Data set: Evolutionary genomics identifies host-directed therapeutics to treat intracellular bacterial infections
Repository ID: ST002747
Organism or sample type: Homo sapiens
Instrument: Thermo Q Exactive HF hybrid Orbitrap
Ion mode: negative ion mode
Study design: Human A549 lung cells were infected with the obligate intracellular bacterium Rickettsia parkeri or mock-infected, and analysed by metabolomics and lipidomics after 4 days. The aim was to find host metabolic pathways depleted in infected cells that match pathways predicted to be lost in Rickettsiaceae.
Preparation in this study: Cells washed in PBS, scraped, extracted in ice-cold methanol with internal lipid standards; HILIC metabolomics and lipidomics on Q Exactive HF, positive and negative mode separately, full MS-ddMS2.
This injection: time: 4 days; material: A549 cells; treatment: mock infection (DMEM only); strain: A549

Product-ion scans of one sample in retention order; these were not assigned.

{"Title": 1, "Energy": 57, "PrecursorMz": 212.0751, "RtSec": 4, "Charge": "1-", "mz": [58.5664, 59.3400, 80.2433, 91.7657, 109.0046, 118.4478, 131.6739, 152.7645, 177.8051, 203.7142], "ab": [66, 68, 62, 62, 74, 100, 69, 64, 62, 67]}

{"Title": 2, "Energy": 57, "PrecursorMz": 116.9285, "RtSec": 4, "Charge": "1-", "mz": [81.0317, 93.5858, 107.2194], "ab": [62, 100, 64]}

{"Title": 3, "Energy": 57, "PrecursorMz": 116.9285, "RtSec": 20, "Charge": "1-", "mz": [58.1963, 59.0410, 66.2937, 78.0709], "ab": [82, 90, 100, 86]}

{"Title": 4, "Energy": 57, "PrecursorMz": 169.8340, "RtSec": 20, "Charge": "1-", "mz": [61.6384, 75.8056, 154.1280], "ab": [87, 100, 78]}

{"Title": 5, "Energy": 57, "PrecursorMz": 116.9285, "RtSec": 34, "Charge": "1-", "mz": [50.9410, 77.1428, 78.8251, 90.7764], "ab": [91, 100, 89, 100]}

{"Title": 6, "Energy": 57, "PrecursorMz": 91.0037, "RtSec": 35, "mz": [56.8311, 66.5712], "ab": [87, 100]}

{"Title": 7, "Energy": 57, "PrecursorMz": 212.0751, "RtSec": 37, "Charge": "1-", "mz": [76.4329, 83.9955, 86.2357, 103.5472], "ab": [73, 100, 92, 78]}

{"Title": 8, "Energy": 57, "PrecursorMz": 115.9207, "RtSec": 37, "mz": [104.4941], "ab": [100]}

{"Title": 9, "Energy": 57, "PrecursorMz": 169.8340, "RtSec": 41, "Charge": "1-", "mz": [92.1237, 112.0600, 119.8414, 133.9122], "ab": [93, 100, 89, 91]}

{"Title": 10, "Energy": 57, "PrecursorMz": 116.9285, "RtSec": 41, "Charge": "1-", "mz": [65.9878, 72.9661, 79.2287, 87.8882, 93.4627], "ab": [87, 85, 100, 87, 89]}

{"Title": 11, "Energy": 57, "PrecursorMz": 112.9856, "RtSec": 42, "mz": [78.9514, 101.0574], "ab": [93, 100]}

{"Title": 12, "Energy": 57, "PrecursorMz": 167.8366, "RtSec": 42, "mz": [50.5368, 51.1860, 63.7084, 68.7656, 81.2624, 89.5645, 104.9279, 127.2292, 160.6579], "ab": [79, 72, 79, 86, 78, 80, 100, 90, 82]}
